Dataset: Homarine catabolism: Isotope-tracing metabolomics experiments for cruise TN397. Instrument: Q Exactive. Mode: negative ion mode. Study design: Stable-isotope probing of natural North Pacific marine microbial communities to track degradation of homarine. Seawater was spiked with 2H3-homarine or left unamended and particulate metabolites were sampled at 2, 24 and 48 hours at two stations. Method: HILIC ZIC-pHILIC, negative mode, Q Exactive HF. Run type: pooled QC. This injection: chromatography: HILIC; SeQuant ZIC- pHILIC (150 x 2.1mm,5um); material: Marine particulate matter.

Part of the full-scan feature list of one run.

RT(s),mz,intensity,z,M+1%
88,329.1760,1.0e5,-,-
88,128.0343,7.9e4,-,-
89,144.0558,2.8e5,-,-
89,225.0072,2.3e5,-,-
89,351.2179,1.8e5,-,-
89,185.1178,1.2e5,-,-
89,120.0192,1.1e5,-,-
89,174.0666,8.3e4,-,-
89,96.0444,7.7e4,-,-
89,146.0544,7.2e4,-,-
89,121.0591,6.8e4,-,-
89,208.9898,5.4e4,-,-
89,187.0734,4.7e4,-,-
89,173.0225,1.8e5,-,-
89,159.1019,1.1e5,-,-
90,141.0912,2.6e5,-,-
90,163.0757,1.6e5,-,-
90,277.1559,8.5e4,-,-
90,193.0136,5.0e4,-,-
91,243.1716,2.4e5,-,-
91,179.0343,1.9e5,-,-
91,375.1667,9.8e4,-,-
92,311.1866,1.1e5,-,-
92,283.6377,7.0e4,-,-
93,122.0349,4.2e5,-,-
93,138.0663,3.3e5,-,-
93,159.0068,2.4e5,-,-
93,185.0820,1.5e5,-,-
93,84.0443,6.9e4,-,-
93,100.0029,6.0e4,-,-
94,171.0670,3.8e5,-,-
94,107.0240,3.3e5,-,-
94,214.9685,2.5e5,-,-
94,177.0776,2.3e5,-,-
94,149.0460,2.2e5,-,-
94,175.0619,2.2e5,-,-
94,135.0667,2.0e5,-,-
94,165.0187,1.8e5,-,-
94,141.0006,1.7e5,-,-
94,211.9116,1.6e5,-,-
94,212.2359,1.5e5,-,-
94,202.0730,1.3e5,-,-
94,184.0623,1.3e5,-,-
94,200.0938,1.3e5,-,-
94,201.1493,1.2e5,-,-
94,122.0713,1.2e5,-,-
94,203.0933,8.3e4,-,-
94,115.0033,6.9e4,-,-
94,325.2024,6.8e4,-,-
94,419.2080,6.8e4,-,-
94,106.0968,6.1e4,-,-
94,124.0405,5.4e4,-,-
94,243.0998,4.5e4,-,-
95,242.1763,3.7e5,-,-
95,157.0102,1.1e5,-,-
95,183.0670,9.7e4,-,-
95,248.7658,8.7e4,-,-
95,212.1316,7.7e4,-,-
95,204.0887,7.2e4,-,-
95,261.1279,7.1e4,-,-
95,139.9372,6.9e4,-,-
95,116.9334,5.4e4,-,-
96,197.0815,4.3e5,-,-
96,291.1606,1.1e5,-,-
96,153.0913,7.5e4,-,-
96,249.1784,7.3e4,-,-
96,201.1130,5.7e4,-,-
96,228.0696,5.7e4,-,-
97,145.0862,2.0e5,-,-
97,198.0589,1.3e5,-,-
97,185.0272,7.8e4,-,-
97,329.1246,7.1e4,-,-
97,289.1450,6.0e4,-,-
97,421.1722,5.9e4,-,-
98,165.0402,1.7e5,-,-
98,61.0269,9.4e4,-,-
98,127.0755,6.7e4,-,-
98,99.0440,4.1e4,-,-
99,229.1559,2.8e5,-,-
100,112.9845,2.0e5,-,-
101,300.1819,1.9e5,-,-
101,225.0769,7.2e4,-,-
101,300.1920,5.5e4,-,-
102,228.1605,6.4e4,-,-
102,336.3273,5.8e4,-,-
104,255.0876,3.2e5,-,-
104,99.0077,9.9e4,-,-
104,187.1334,9.1e4,-,-
104,211.0972,8.4e4,-,-
104,147.0838,7.5e4,-,-
104,226.9950,4.7e4,-,-
104,61.0018,3.3e5,-,-
104,224.9848,1.5e5,-,-
104,165.0549,9.6e4,-,-
104,68.0242,7.3e4,-,-
104,125.0597,7.1e4,-,-
105,199.0068,1.3e5,-,-
105,179.0379,1.2e5,-,-
105,155.0352,8.5e4,-,-
105,91.0389,6.4e4,-,-
105,152.0344,5.5e4,-,-
106,137.0235,2.9e5,-,-
106,129.0548,2.4e5,-,-
106,183.1021,1.9e5,-,-
106,79.9561,4.7e4,-,-
107,199.0974,7.4e4,-,-
107,157.0113,5.7e4,-,-
107,112.0141,5.5e4,-,-
107,375.1301,5.3e4,-,-
107,127.0392,4.3e4,-,-
108,305.1244,1.8e5,-,-
108,163.0393,1.4e5,-,-
108,61.0360,1.1e5,-,-
108,107.0491,8.7e4,-,-
108,287.1291,6.9e4,-,-
108,360.2395,5.1e4,-,-
109,143.1067,2.1e5,-,-
109,160.0835,1.3e5,-,-
109,119.0492,1.0e5,-,-
109,248.7664,7.5e4,-,-
109,189.1129,5.8e4,-,-
109,215.1398,5.5e4,-,-
109,249.1775,5.0e4,-,-
109,80.0106,4.3e4,-,-
110,200.0938,1.4e5,-,-
110,213.0888,1.1e5,-,-
110,142.0402,9.9e4,-,-
110,156.0559,9.5e4,-,-
110,174.0666,8.7e4,-,-
110,215.0924,7.7e4,-,-
110,168.0295,5.3e4,-,-
111,98.0349,1.2e5,-,-
111,108.0386,9.6e4,-,-
111,210.0783,7.9e4,-,-
111,96.0444,4.3e4,-,-
112,98.9546,2.9e5,-,-
112,138.0187,2.4e5,-,-
112,61.0271,1.3e5,-,-
112,61.0365,1.0e5,-,-
112,241.0720,6.1e4,-,-
112,95.9750,5.9e4,-,-
112,215.0094,5.5e4,-,-
113,131.0704,4.3e5,-,-
113,219.0521,1.0e5,-,-
113,213.0434,9.5e4,-,-
114,186.0779,3.2e5,-,-
114,116.0244,2.3e5,-,-
114,157.0862,1.4e5,-,-
114,95.0603,1.1e5,-,-
114,158.0715,7.6e4,-,-
114,189.0889,5.6e4,-,-
114,139.0755,5.5e4,-,-
114,176.0823,5.0e4,-,-
115,171.0669,4.5e5,-,-
115,159.0669,4.2e5,-,-
115,135.0667,4.2e5,-,-
115,93.0334,4.0e5,-,-
115,67.0289,3.7e5,-,-
115,149.0460,3.6e5,-,-
115,65.9974,3.6e5,-,-
115,108.0192,3.5e5,-,-
115,111.0189,3.3e5,-,-
115,162.0665,3.3e5,-,-
115,177.0776,3.3e5,-,-
115,69.0082,3.2e5,-,-
115,134.0714,3.2e5,-,-
115,175.0619,3.1e5,-,-
115,112.0506,3.1e5,-,-
115,172.0622,3.0e5,-,-
115,160.0621,2.8e5,-,-
115,146.0715,2.7e5,-,-
115,173.0824,2.7e5,-,-
115,148.0620,2.7e5,-,-
115,121.0397,2.6e5,-,-
115,84.0192,2.6e5,-,-
115,125.0346,2.5e5,-,-
115,162.0777,2.4e5,-,-
115,189.0777,2.2e5,-,-
115,113.0346,2.2e5,-,-
115,123.0666,2.1e5,-,-
115,151.0616,2.0e5,-,-
115,94.0399,1.9e5,-,-
115,165.0775,1.9e5,-,-
115,161.0460,1.8e5,-,-
115,85.0396,1.7e5,-,-
115,174.0779,1.7e5,-,-
115,161.0824,1.7e5,-,-
115,202.0732,1.6e5,-,-
115,152.0457,1.6e5,-,-
115,140.0456,1.6e5,-,-
115,96.0080,1.5e5,-,-
115,158.0464,1.5e5,-,-
115,94.0035,1.3e5,-,-
115,127.0502,1.3e5,-,-
115,112.0393,1.2e5,-,-
115,117.0194,1.2e5,-,-
115,139.0504,1.2e5,-,-
115,123.0189,1.2e5,-,-
115,164.0822,1.2e5,-,-
115,137.0459,1.2e5,-,-
